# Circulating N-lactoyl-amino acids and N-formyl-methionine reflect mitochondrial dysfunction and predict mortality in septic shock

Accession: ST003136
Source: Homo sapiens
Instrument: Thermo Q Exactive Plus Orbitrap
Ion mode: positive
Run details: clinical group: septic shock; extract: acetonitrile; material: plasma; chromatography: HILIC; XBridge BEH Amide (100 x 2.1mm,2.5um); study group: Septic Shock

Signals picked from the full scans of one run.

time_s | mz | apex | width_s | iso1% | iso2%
198 | 356.109 | 2.4e5 | 15 | - | -
198 | 294.170 | 2.3e5 | 16 | - | -
199 | 370.172 | 1.0e6 | 14 | - | -
199 | 102.103 | 3.4e5 | 5 | - | -
200 | 114.081 | 2.1e6 | 6 | - | -
200 | 300.155 | 1.9e6 | 8 | - | -
200 | 114.080 | 1.8e6 | 13 | - | -
200 | 114.734 | 1.3e6 | 8 | - | -
200 | 102.066 | 4.1e5 | 13 | - | -
201 | 394.172 | 2.1e6 | 8 | 20 | -
201 | 81.045 | 1.7e5 | 8 | - | -
203 | 284.185 | 2.0e6 | 9 | - | -
203 | 254.139 | 6.7e5 | 10 | 29 | -
203 | 382.208 | 4.7e5 | 7 | - | -
203 | 591.421 | 3.8e5 | 5 | - | -
203 | 342.227 | 2.3e5 | 3 | - | -
203 | 354.227 | 1.9e5 | 9 | - | -
204 | 166.072 | 2.1e6 | 10 | - | -
204 | 272.186 | 1.6e6 | 10 | 16 | -
204 | 328.212 | 7.7e5 | 20 | 22 | -
204 | 80.948 | 2.3e5 | 19 | - | -
204 | 358.208 | 2.1e5 | 8 | - | -
204 | 170.092 | 1.8e5 | 5 | - | -
205 | 368.254 | 1.1e6 | 6 | 36 | -
205 | 142.086 | 8.1e5 | 10 | - | -
205 | 296.214 | 6.1e5 | 6 | 32 | -
205 | 269.074 | 4.6e5 | 7 | - | -
205 | 735.500 | 2.9e5 | 6 | - | -
205 | 220.137 | 2.7e5 | 8 | - | -
205 | 528.317 | 2.3e5 | 10 | - | -
205 | 367.223 | 2.2e5 | 7 | - | -
205 | 242.066 | 2.2e5 | 15 | - | -
205 | 210.134 | 1.4e5 | 6 | - | -
205 | 218.081 | 1.3e5 | 6 | - | -
206 | 96.044 | 2.3e6 | 7 | - | -
206 | 97.028 | 2.9e5 | 8 | - | -
206 | 346.259 | 1.8e5 | 8 | - | -
206 | 181.069 | 1.7e5 | 10 | - | -
206 | 256.118 | 1.7e5 | 8 | - | -
207 | 100.112 | 1.0e6 | 6 | - | -
